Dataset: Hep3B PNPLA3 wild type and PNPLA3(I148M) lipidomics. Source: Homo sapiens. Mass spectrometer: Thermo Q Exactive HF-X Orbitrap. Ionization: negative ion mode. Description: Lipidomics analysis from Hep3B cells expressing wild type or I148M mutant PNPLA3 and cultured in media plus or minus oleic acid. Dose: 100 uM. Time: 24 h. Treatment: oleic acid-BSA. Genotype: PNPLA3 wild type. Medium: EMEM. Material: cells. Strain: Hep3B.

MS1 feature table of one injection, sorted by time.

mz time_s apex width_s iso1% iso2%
772.2677 751 2.6e5 8 - -
918.5546 753 2.7e5 9 - -
797.9252 754 3.6e5 14 - -
201.3999 754 3.5e5 13 - -
809.5923 754 3.3e5 9 - -
796.5483 754 2.9e5 12 - -
935.5382 755 3.1e5 13 - -
804.7383 757 3.1e5 4 - -
302.8296 757 2.6e5 23 - -
887.6120 759 3.5e5 9 - -
886.6095 759 3.5e5 5 - -
207.9040 760 2.8e5 13 - -
1658.1547 761 3.5e5 11 116 -
937.6099 762 3.6e5 4 - -
1684.1711 763 3.5e5 12 - -
832.0211 763 2.9e5 9 - -
831.1679 764 3.5e5 9 - -
207.8986 764 2.8e5 16 - -
1686.1806 764 2.1e5 5 - -
453.4309 764 1.5e5 10 - -
838.6279 765 3.6e5 14 - -
847.5827 765 3.2e5 11 - -
585.5293 765 1.4e5 6 - -
830.4201 766 3.5e5 8 - -
716.1784 767 2.7e5 6 - -
748.5284 768 3.1e5 7 - -
1640.1839 769 2.9e5 8 87 -
792.5797 769 2.2e5 3 - -
806.5384 770 2.1e5 6 - -
846.4803 770 1.7e5 7 - -
742.4167 771 2.8e5 6 - -
1030.8763 771 2.3e5 3 - -
1009.9034 774 2.6e5 3 - -
439.4156 774 2.5e5 92 - -
826.5019 774 2.4e5 8 - -
281.2489 775 3.1e5 10 - -
878.5126 775 2.4e5 7 - -
816.5688 776 3.4e5 21 - -
922.5783 777 2.9e5 14 - -
906.6228 777 2.8e5 8 - -
818.5923 778 3.5e5 4 - -
1532.0704 779 3.0e5 5 - -
481.3319 779 1.9e5 17 - -
1576.1316 780 3.5e5 8 99 90
761.3830 780 3.2e5 7 - -
799.6083 780 2.4e5 12 - -
325.1841 780 1.8e5 7 - -
1501.1017 780 1.6e5 6 - -
302.8318 781 2.0e5 13 - -
829.5363 781 1.9e5 4 - -
303.2328 781 1.8e5 7 - -
1580.1549 781 1.5e5 9 - -
483.4417 781 1.3e5 8 - -
902.5156 782 3.5e5 12 - -
709.6465 783 3.2e5 20 - -
773.7771 783 3.1e5 7 - -
664.5147 783 1.7e5 9 - -
801.5649 784 2.4e5 6 - -
1575.1402 784 1.9e5 5 - -
214.1345 784 1.6e5 80 - -
1485.0721 785 1.4e5 6 - -
1583.1069 785 1.3e5 6 - -
1620.1195 785 1.3e5 7 - -
339.1998 785 1.0e5 7 - -
214.4798 785 2.3e5 10 - -
710.6500 785 2.1e5 12 - -
907.6266 785 1.3e5 10 - -
808.5887 785 8.4e4 8 - -
830.5001 786 1.6e5 21 - -
1574.1352 786 1.2e5 7 - -
652.5128 786 1.2e5 5 - -
1617.1851 786 1.0e5 15 - -
649.5139 787 2.0e5 31 - -
857.5358 787 1.6e5 6 - -
473.2823 787 1.5e5 12 38 -
1327.8117 787 1.5e5 7 69 -
1591.1698 787 1.5e5 17 - -
1621.1214 787 1.1e5 3 - -
748.6177 787 5.3e4 15 - -
826.5611 788 2.7e5 12 - -
785.5149 788 8.2e4 6 - -
847.5839 788 7.3e4 19 - -
280.9830 788 5.9e4 67 - -
1140.7253 789 8.4e4 5 - -
455.4105 789 4.9e4 15 - -
865.5799 790 1.7e5 15 37 -
777.6133 790 1.6e5 8 38 -
704.5230 790 1.5e5 12 52 -
830.1373 790 5.8e4 19 - -
711.5204 790 5.6e4 6 - -
215.1283 790 4.5e4 18 - -
900.5845 791 1.9e5 23 - -
878.5907 791 1.2e5 23 - -
960.5508 792 1.8e5 19 - -
1028.5366 792 1.0e5 18 - -
944.5727 792 8.9e4 18 - -
817.5757 792 8.0e4 16 - -
831.0288 792 7.7e4 11 - -
1618.1898 792 6.6e4 11 - -
804.9905 792 5.0e4 12 - -
